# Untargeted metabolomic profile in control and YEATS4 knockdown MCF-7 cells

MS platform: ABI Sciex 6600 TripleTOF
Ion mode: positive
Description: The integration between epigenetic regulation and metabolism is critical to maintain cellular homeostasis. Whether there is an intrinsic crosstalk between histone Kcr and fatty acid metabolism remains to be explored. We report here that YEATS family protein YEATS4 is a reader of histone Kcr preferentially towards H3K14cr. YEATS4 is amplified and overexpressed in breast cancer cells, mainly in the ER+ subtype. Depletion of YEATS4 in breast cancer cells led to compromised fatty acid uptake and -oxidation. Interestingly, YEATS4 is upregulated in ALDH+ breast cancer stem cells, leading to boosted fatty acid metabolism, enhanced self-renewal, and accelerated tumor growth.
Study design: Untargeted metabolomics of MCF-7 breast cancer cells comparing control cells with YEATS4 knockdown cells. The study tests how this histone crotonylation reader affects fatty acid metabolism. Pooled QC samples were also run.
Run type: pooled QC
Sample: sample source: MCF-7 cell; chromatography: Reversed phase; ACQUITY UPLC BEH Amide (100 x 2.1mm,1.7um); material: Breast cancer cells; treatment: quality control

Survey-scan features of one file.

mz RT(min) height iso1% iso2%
539.184 0.56 1.5e3 - -
265.012 0.57 6.9e3 - -
610.209 0.57 4.8e3 55 50
314.316 0.57 3.5e3 - -
298.285 0.57 3.4e3 - -
475.158 0.57 2.7e3 - -
223.984 0.57 2.6e3 - -
684.232 0.57 2.2e3 - -
341.318 0.57 1.9e3 - -
278.260 0.57 1.5e3 - -
516.316 0.58 9.4e3 - -
254.258 0.58 3.8e3 - -
107.087 0.58 2.2e3 - -
473.284 0.58 1.5e3 - -
211.176 0.59 1.5e4 - -
193.165 0.59 1.1e4 - -
207.166 0.59 9.4e3 - -
105.073 0.59 8.5e3 - -
175.153 0.59 8.1e3 13 -
536.187 0.59 7.7e3 - -
389.203 0.59 5.8e3 - -
488.283 0.59 3.3e3 - -
556.550 0.59 2.9e3 - -
124.090 0.59 2.6e3 - -
557.559 0.59 1.8e3 - -
686.230 0.59 1.8e3 - -
129.058 0.59 1.6e3 - -
924.578 0.60 1.2e4 47 -
180.108 0.60 1.2e4 - -
905.514 0.60 8.8e3 - -
940.577 0.60 6.8e3 65 48
865.540 0.60 6.0e3 - -
695.533 0.60 5.2e3 56 -
922.562 0.60 4.9e3 76 -
938.558 0.60 3.7e3 55 -
214.186 0.60 3.6e3 - -
538.185 0.60 2.6e3 - -
539.297 0.60 1.9e3 - -
1002.619 0.60 1.6e3 - -
546.421 0.61 1.0e4 - -
377.320 0.61 1.0e4 27 -
847.582 0.61 8.3e3 47 -
864.609 0.61 7.2e3 - -
391.333 0.61 6.4e3 31 -
863.598 0.61 5.9e3 - -
926.591 0.61 5.7e3 32 -
872.590 0.61 4.6e3 61 -
893.571 0.61 4.5e3 - -
902.592 0.61 3.4e3 - -
512.435 0.61 3.3e3 - -
379.334 0.61 3.3e3 - -
928.605 0.61 2.8e3 43 -
383.272 0.61 2.8e3 - -
336.080 0.61 2.7e3 - -
918.592 0.61 2.6e3 83 -
858.562 0.61 2.5e3 - -
900.576 0.61 2.3e3 - -
649.549 0.62 1.5e4 46 -
836.580 0.62 1.0e4 52 -
894.586 0.62 9.4e3 53 21
876.574 0.62 6.3e3 58 -
122.101 0.62 5.3e3 - -
956.624 0.62 3.7e3 66 -
842.538 0.62 2.9e3 - -
384.111 0.62 2.9e3 - -
835.580 0.62 1.9e3 - -
353.319 0.64 1.4e4 - -
327.301 0.64 1.2e4 22 -
851.559 0.64 1.1e4 48 -
831.532 0.64 7.5e3 55 40
859.526 0.64 5.6e3 - -
853.573 0.64 5.2e3 49 -
351.303 0.64 5.2e3 - -
807.547 0.64 4.3e3 59 -
829.571 0.64 3.8e3 75 -
475.299 0.64 2.9e3 47 -
349.287 0.64 2.7e3 - -
809.562 0.64 2.7e3 - -
826.592 0.64 2.6e3 - -
834.566 0.64 2.3e3 - -
483.268 0.64 1.9e3 - -
373.288 0.64 1.8e3 - -
557.310 0.64 1.6e3 43 -
797.564 0.65 1.4e4 49 -
812.577 0.65 1.4e4 57 -
777.537 0.65 1.3e4 47 -
155.111 0.65 1.3e4 - -
819.548 0.65 1.1e4 74 -
109.104 0.65 1.0e4 - -
814.596 0.65 9.1e3 - -
801.541 0.65 8.2e3 58 -
817.532 0.65 7.3e3 48 -
251.196 0.65 7.2e3 - -
227.172 0.65 7.1e3 - -
815.519 0.65 7.0e3 - -
788.572 0.65 6.6e3 - -
779.550 0.65 5.3e3 64 -
759.529 0.65 5.2e3 - -
209.160 0.65 5.1e3 - -
789.542 0.65 3.9e3 - -
